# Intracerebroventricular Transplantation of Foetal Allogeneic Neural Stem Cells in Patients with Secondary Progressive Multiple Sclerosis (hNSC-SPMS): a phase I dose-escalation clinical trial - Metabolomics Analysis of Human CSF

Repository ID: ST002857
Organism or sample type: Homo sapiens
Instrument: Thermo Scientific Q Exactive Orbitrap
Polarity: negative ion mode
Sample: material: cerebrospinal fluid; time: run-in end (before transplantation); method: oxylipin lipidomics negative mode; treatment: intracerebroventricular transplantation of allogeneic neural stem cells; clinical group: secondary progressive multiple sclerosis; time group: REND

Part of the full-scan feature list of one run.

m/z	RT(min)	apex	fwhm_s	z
225.1494	2.80	3.4e4	4	-
585.9817	2.80	3.0e4	47	-
354.1907	2.80	2.1e4	3	-
310.1640	2.81	1.6e5	3	1
264.1584	2.81	6.1e4	2	-
239.9030	2.81	5.0e4	70	-
300.1351	2.81	4.0e4	3	-
178.9932	2.81	2.4e4	68	-
201.1492	2.81	3.6e4	22	-
127.0389	2.81	2.8e4	6	-
226.9868	2.82	8.5e4	5	-
237.0439	2.82	2.7e4	7	-
267.0725	2.82	2.6e4	103	-
181.8968	2.83	3.0e4	69	-
166.0501	2.83	4.2e4	6	-
300.0257	2.85	1.5e5	3	-
301.0236	2.85	9.2e4	3	-
345.0323	2.85	4.9e4	2	-
353.0140	2.85	4.0e4	2	-
367.0143	2.85	3.7e4	2	-
170.8325	2.86	3.9e4	61	-
339.9196	2.86	3.4e4	71	-
159.9782	2.86	3.2e4	83	-
249.9782	2.87	3.2e5	69	-
205.9880	2.87	3.3e4	68	-
255.1604	2.87	2.3e4	50	-
251.0962	2.88	3.4e4	7	-
127.0387	2.88	2.8e4	5	-
369.1744	2.89	5.6e4	3	-
118.9257	2.89	5.3e4	10	-
197.1542	2.89	2.2e4	3	-
172.8294	2.90	2.1e4	49	-
127.0389	2.92	2.7e4	5	-
179.0707	2.94	1.3e5	3	-
222.0848	2.94	2.5e4	8	-
289.0696	2.94	3.6e4	4	-
199.1335	2.96	9.4e4	91	-
304.0400	2.97	3.8e4	4	-
239.9493	2.97	3.4e4	69	-
269.1398	2.97	2.5e4	5	-
250.9819	2.98	2.6e4	68	-
273.1711	2.99	6.0e4	13	-
176.9615	2.99	2.1e4	59	-
173.1176	3.00	1.1e5	20	-
409.2353	3.00	2.2e4	5	-
304.9647	3.01	2.1e4	2	-
118.9257	3.02	4.8e4	8	-
221.0817	3.03	2.0e5	5	-
302.0051	3.03	7.4e4	3	-
303.0027	3.03	5.8e4	3	-
347.0115	3.03	5.1e4	2	-
282.9952	3.03	4.8e4	4	-
115.9195	3.04	2.9e5	91	-
281.1372	3.04	4.0e4	7	-
211.1336	3.05	2.7e4	69	-
299.1866	3.06	3.2e4	7	-
317.1971	3.07	2.6e4	3	-
375.0248	3.08	1.9e5	4	1
357.0142	3.08	8.6e4	4	1
229.1443	3.09	1.2e5	8	1
287.0449	3.09	2.1e4	3	-
315.0582	3.10	2.2e5	3	-
403.9461	3.10	1.9e5	2	1
221.1181	3.10	1.2e5	7	-
413.9750	3.10	1.0e5	2	1
351.0348	3.10	1.0e5	2	1
291.0162	3.10	7.5e4	3	-
300.0433	3.10	5.6e4	3	-
385.0216	3.10	5.2e4	2	-
316.0570	3.10	4.8e4	2	-
439.1532	3.10	4.1e4	8	-
317.0546	3.10	3.2e4	2	-
359.0223	3.10	2.8e4	2	-
365.0349	3.10	2.7e4	2	-
295.1554	3.10	2.2e4	2	-
301.0405	3.10	2.0e4	2	-
511.2916	3.11	3.6e4	2	-
239.0923	3.12	1.5e5	3	1
195.1021	3.12	4.8e4	3	-
249.1132	3.13	5.2e4	5	-
127.0388	3.15	2.8e4	4	-
464.3020	3.15	2.7e4	2	-
256.1920	3.15	1.2e5	3	1
218.1187	3.15	2.8e4	2	-
289.1061	3.16	3.4e4	7	-
195.1386	3.20	2.9e4	3	-
215.1650	3.20	6.6e4	8	-
127.0383	3.21	2.5e4	3	-
315.1815	3.22	8.9e4	4	1
209.1543	3.22	1.9e5	3	1
253.1446	3.22	1.0e5	3	1
324.2182	3.22	5.8e4	3	-
321.1323	3.22	2.6e4	3	-
114.9351	3.22	2.3e4	55	-
217.1124	3.25	3.1e4	53	-
427.0325	3.26	3.9e4	3	-
369.1744	3.26	2.2e4	2	-
193.0864	3.26	1.4e5	3	-
301.0237	3.26	5.3e4	6	-
300.0257	3.27	7.3e4	5	-
255.0546	3.27	6.2e4	3	-
439.9230	3.27	3.3e4	3	-
271.1916	3.27	2.8e4	8	-
447.0828	3.27	2.3e4	85	-
253.2174	3.27	2.3e4	85	-
300.0434	3.28	2.6e5	2	1
413.9749	3.28	2.1e5	3	1
684.0358	3.28	8.9e4	2	-
292.0150	3.28	7.9e4	2	-
371.9753	3.28	7.1e4	2	-
685.0361	3.28	6.5e4	2	-
359.0218	3.28	6.1e4	3	-
463.9568	3.28	4.3e4	3	-
139.0060	3.28	4.3e4	31	-
405.0891	3.28	4.0e4	2	-
282.9951	3.28	3.6e4	4	-
397.0032	3.28	3.5e4	2	-
261.0986	3.28	3.1e4	10	-
405.0275	3.28	3.0e4	2	-
330.2368	3.28	2.7e4	2	-
264.0303	3.28	2.6e4	47	-
280.9877	3.28	2.2e4	1	-
458.0012	3.28	2.1e4	2	-
355.0290	3.28	2.0e4	2	-
407.9401	3.28	2.0e4	1	-
385.0233	3.28	2.3e5	2	1
316.0571	3.28	2.1e5	2	-
357.0154	3.28	1.2e5	2	1
686.0118	3.28	1.1e5	2	1
301.0405	3.28	1.0e5	2	-
272.9926	3.28	9.8e4	2	-
301.0057	3.28	9.7e4	3	-
461.9600	3.28	8.8e4	2	-
434.9912	3.28	8.5e4	2	-
154.9463	3.28	8.3e4	3	1
227.9859	3.28	7.8e4	2	-
368.9770	3.28	7.7e4	2	1
421.0843	3.28	6.9e4	2	1
321.0304	3.28	6.6e4	2	-
454.9817	3.28	6.5e4	2	-
245.9963	3.28	5.4e4	2	-
293.0128	3.28	4.9e4	2	-
561.9755	3.28	4.8e4	2	-
420.9582	3.28	4.4e4	2	-
431.0308	3.28	4.1e4	2	-
215.0045	3.28	3.9e4	2	-
101.9324	3.28	3.9e4	5	-
453.0127	3.28	3.9e4	2	-
559.9966	3.28	3.8e4	2	-
364.9315	3.28	3.5e4	1	-
393.0532	3.28	3.4e4	2	-
507.0305	3.28	3.3e4	1	-
405.0530	3.28	3.2e4	3	-
441.9198	3.28	3.2e4	3	-
401.9508	3.28	2.8e4	3	-
383.0327	3.28	2.7e4	2	-
397.9800	3.28	2.6e4	1	-
436.9887	3.28	2.5e4	1	-
446.9948	3.28	2.4e4	2	-
487.9484	3.28	2.2e4	2	-
441.9021	3.28	2.2e4	2	-
367.0348	3.28	2.1e4	1	-
320.0327	3.29	2.1e5	2	1
375.0246	3.29	1.5e5	3	1
287.0446	3.29	1.2e5	3	-
227.1650	3.29	1.1e5	8	-
418.9621	3.29	8.4e4	2	-
208.9753	3.29	8.2e4	2	-
419.9604	3.29	7.2e4	3	-
416.9619	3.29	6.7e4	2	-
527.0208	3.29	5.9e4	2	-
228.9834	3.29	5.9e4	2	-
400.9892	3.29	5.1e4	2	-
246.9941	3.29	3.8e4	2	-
399.0102	3.29	3.6e4	3	-
385.0116	3.29	3.0e4	2	-
743.1404	3.29	2.8e4	96	-
486.9498	3.29	2.7e4	1	-
127.0389	3.29	2.7e4	9	-
468.9769	3.29	2.6e4	2	-
451.9308	3.29	2.3e4	2	-
150.9878	3.29	2.2e4	6	-
210.9551	3.29	2.2e4	2	-
118.9257	3.29	5.4e4	15	-
271.2282	3.29	3.7e4	126	-
204.9400	3.30	2.4e4	53	-
256.2364	3.31	2.3e4	80	-
191.1072	3.32	3.5e4	3	-
283.1918	3.32	2.4e4	22	-
127.8690	3.32	2.1e4	4	-
177.0913	3.33	3.0e4	4	-
268.1920	3.35	2.2e4	2	-
329.2337	3.36	1.8e5	4	-
160.8919	3.37	6.3e4	148	-
593.1229	3.38	9.2e4	90	-
464.1134	3.38	1.9e5	137	-
328.9558	3.38	1.9e5	6	-
600.0256	3.38	1.8e5	4	-
223.6767	3.39	3.3e5	3	-
242.0384	3.39	3.2e5	3	-
535.0368	3.39	2.8e5	4	-
224.6717	3.39	2.5e5	3	-
284.0851	3.39	1.7e5	3	-
315.0751	3.39	2.6e5	6	-
375.9501	3.39	1.6e5	7	-
384.9498	3.39	1.1e5	3	-
150.0078	3.40	2.3e5	5	-
375.0240	3.40	2.3e5	3	-
351.0344	3.40	2.3e5	3	-
222.3167	3.40	1.6e5	2	-
382.0026	3.40	1.6e5	7	-
143.0702	3.40	1.6e5	4	-
150.9875	3.40	1.4e5	3	-
463.2340	3.40	3.0e5	4	-
581.1409	3.40	2.5e5	142	1
223.6802	3.40	2.0e5	1	-
277.0335	3.40	2.0e5	3	-
536.0347	3.40	1.6e5	3	-
158.9776	3.40	1.6e5	113	-
608.0366	3.40	1.5e5	2	-
365.0344	3.40	1.4e5	3	-
381.9664	3.41	1.6e5	5	-
307.0471	3.41	1.4e5	3	-
363.9249	3.41	1.2e5	9	-
171.0266	3.41	1.2e5	2	-
339.9843	3.42	1.5e5	7	-
150.0661	3.43	1.4e5	2	-
340.9829	3.43	1.1e5	3	-
159.0652	3.43	8.0e4	3	-
134.8935	3.43	8.0e4	24	-
583.1393	3.43	7.8e4	2	-
159.1016	3.43	6.4e4	3	-
102.9320	3.43	4.7e4	3	-
240.4475	3.43	1.0e5	2	-
173.0811	3.43	9.2e4	3	-
356.0298	3.43	8.8e4	2	-
192.9280	3.43	7.5e4	10	-
382.9498	3.43	7.0e4	3	-
297.9927	3.43	6.3e4	4	-
185.1177	3.44	1.4e5	118	-
145.0495	3.44	8.7e4	2	-
381.9869	3.44	6.8e4	2	-
125.0707	3.44	4.9e4	3	-
655.1599	3.44	2.2e5	143	-
120.0554	3.44	1.0e5	19	-
222.3342	3.44	9.1e4	2	-
398.0338	3.44	6.9e4	4	-
155.0815	3.44	6.6e4	6	-
175.9586	3.44	5.8e4	1	-
343.9793	3.44	4.6e4	3	-
433.9645	3.45	1.1e5	7	-
355.9870	3.45	9.4e4	6	-
137.0709	3.45	8.0e4	19	-
285.0826	3.45	5.8e4	3	-
166.9233	3.45	3.9e4	6	-
161.0121	3.45	3.8e4	2	-
302.9850	3.45	4.8e4	2	-
157.0497	3.45	3.9e4	11	-
215.0923	3.45	3.8e4	28	-
199.0972	3.45	3.7e4	28	-
584.1394	3.45	3.0e4	5	-
165.0185	3.46	5.4e4	24	-
167.0817	3.46	4.8e4	2	-
136.0504	3.46	3.4e4	8	-
179.0704	3.46	3.0e4	6	-
499.0900	3.46	9.4e4	26	-
173.1175	3.46	8.9e4	12	-
217.1117	3.46	4.1e4	6	-
451.9693	3.46	3.6e4	5	-
194.0484	3.46	2.6e4	5	-
379.9876	3.46	2.5e4	4	-
151.0866	3.46	2.4e4	25	-
136.8618	3.46	2.3e4	4	-
114.0184	3.46	2.3e4	4	-
430.0060	3.47	9.4e4	6	-
571.1114	3.47	5.6e4	17	-
215.0092	3.47	5.1e4	28	-
124.0504	3.47	3.9e4	19	-
267.0725	3.47	3.7e4	2	-
127.0386	3.47	2.9e4	3	-
303.0303	3.47	2.8e4	4	-
243.1602	3.47	2.0e5	4	-
103.0387	3.47	1.9e5	53	-
494.1099	3.47	1.4e5	2	1
123.0551	3.47	8.5e4	26	-
498.0933	3.47	6.9e4	18	-
743.1406	3.47	4.1e4	4	1
239.6705	3.47	3.4e4	3	-
573.1090	3.47	3.4e4	20	-
204.9400	3.47	3.3e4	7	-
204.9661	3.47	3.0e4	7	-
190.0106	3.47	2.9e4	9	-
135.0552	3.47	2.7e4	23	-
396.0186	3.47	2.4e4	9	-
147.0553	3.47	2.4e4	16	-
210.9498	3.47	2.2e4	11	-
346.0542	3.48	1.6e5	3	-
261.9417	3.48	4.4e4	8	-
171.0655	3.48	3.7e4	33	-
136.8934	3.48	3.1e4	18	-
238.9574	3.48	2.9e4	5	-
148.9790	3.48	2.8e4	18	-
102.9319	3.48	2.6e4	4	-
291.1015	3.48	2.6e4	2	-
567.0887	3.48	2.5e4	18	-
178.9196	3.48	2.4e4	2	-
168.8353	3.48	2.3e4	12	-
311.2227	3.48	2.0e4	5	-
132.8667	3.48	5.9e4	13	-
147.9202	3.48	5.6e4	17	-
152.9776	3.48	3.6e4	13	-
731.1775	3.48	3.3e4	55	-
102.9474	3.48	3.0e4	12	-
151.0390	3.48	2.0e4	24	-
123.9008	3.49	5.5e4	15	-
154.0499	3.49	3.0e4	18	-
285.1264	3.49	2.9e4	4	-
197.1173	3.49	2.3e4	3	-
139.0502	3.49	2.1e4	22	-
161.8931	3.50	5.1e4	24	-
164.8945	3.50	4.8e4	24	-
118.9255	3.50	4.6e4	3	-
134.0348	3.50	4.2e4	35	-
130.9825	3.50	3.6e4	9	-
134.8640	3.50	3.1e4	13	-
176.0821	3.50	3.0e4	22	-
209.1540	3.50	2.1e4	3	-
213.0761	3.50	2.1e4	7	-
172.1051	3.50	2.1e4	4	-
497.0930	3.50	1.8e5	27	-
199.9406	3.50	4.8e4	19	-
117.0180	3.50	4.0e4	23	-
356.2442	3.50	2.6e4	2	-
204.9800	3.50	2.4e4	12	-
173.0297	3.50	2.2e4	10	-
192.9803	3.50	2.1e4	2	-
373.0453	3.51	2.2e5	3	1
270.2075	3.51	1.3e5	2	1
247.1699	3.51	8.4e4	3	-
149.9358	3.51	5.6e4	19	-
283.1919	3.51	5.4e4	9	-
206.9723	3.51	3.3e4	12	-
197.0927	3.51	3.2e4	33	-
127.0387	3.51	2.6e4	3	-
198.1129	3.51	2.1e4	6	-
187.1332	3.51	1.1e5	10	-
146.9376	3.51	8.7e4	13	-
242.9427	3.51	6.8e4	10	-
158.8921	3.51	4.3e4	24	-
103.9189	3.51	3.6e4	12	-
156.9982	3.51	3.3e4	10	-
205.9880	3.51	2.6e4	13	-
318.0372	3.51	2.3e4	4	-
271.1557	3.51	2.0e4	3	-
355.9450	3.51	2.0e4	15	-
227.1284	3.52	4.7e4	9	-
165.0660	3.52	3.0e4	34	-
419.0508	3.52	2.3e4	2	-
286.9696	3.52	2.2e4	4	-
357.9242	3.52	2.1e4	8	-
178.9769	3.52	9.4e4	16	-
645.1309	3.52	2.2e4	17	-
180.9725	3.53	7.4e4	18	-
247.9825	3.53	2.9e4	12	-
209.1174	3.53	2.8e4	4	-
102.9321	3.53	2.1e4	5	-
202.9389	3.53	2.1e4	6	-
224.1656	3.54	6.5e4	2	-
190.9277	3.54	6.2e4	12	-
145.9297	3.54	4.9e4	15	-
239.9032	3.54	4.0e4	10	-
171.0191	3.54	3.4e4	28	-
129.0181	3.54	2.5e4	31	-
201.0762	3.54	2.2e4	29	-
303.9888	3.54	1.1e5	22	-
162.8925	3.54	9.6e4	25	-
201.9404	3.54	2.7e4	17	-
247.9626	3.54	2.1e4	5	-
114.9350	3.55	2.3e4	14	-
296.0017	3.55	2.2e4	3	-
146.9222	3.55	5.5e4	2	-
162.0187	3.55	5.0e4	25	-
376.0247	3.55	2.9e4	8	-
187.9410	3.55	2.6e4	14	-
236.9120	3.55	2.4e4	20	-
431.1232	3.55	2.4e4	15	-
224.6707	3.55	2.3e4	1	-
181.8966	3.55	2.1e4	3	-
249.9781	3.56	2.8e5	15	1
223.3751	3.56	2.7e5	2	-
239.4445	3.56	1.3e5	2	1
235.9441	3.56	6.2e4	13	-
138.0549	3.56	4.5e4	56	-
245.9467	3.56	3.1e4	19	-
221.9828	3.56	2.6e4	15	-
183.1020	3.56	2.5e4	30	-
239.9493	3.56	2.4e4	14	-
185.0423	3.56	2.4e4	12	-
207.1134	3.56	2.0e4	32	-
515.1217	3.56	1.1e5	2	1
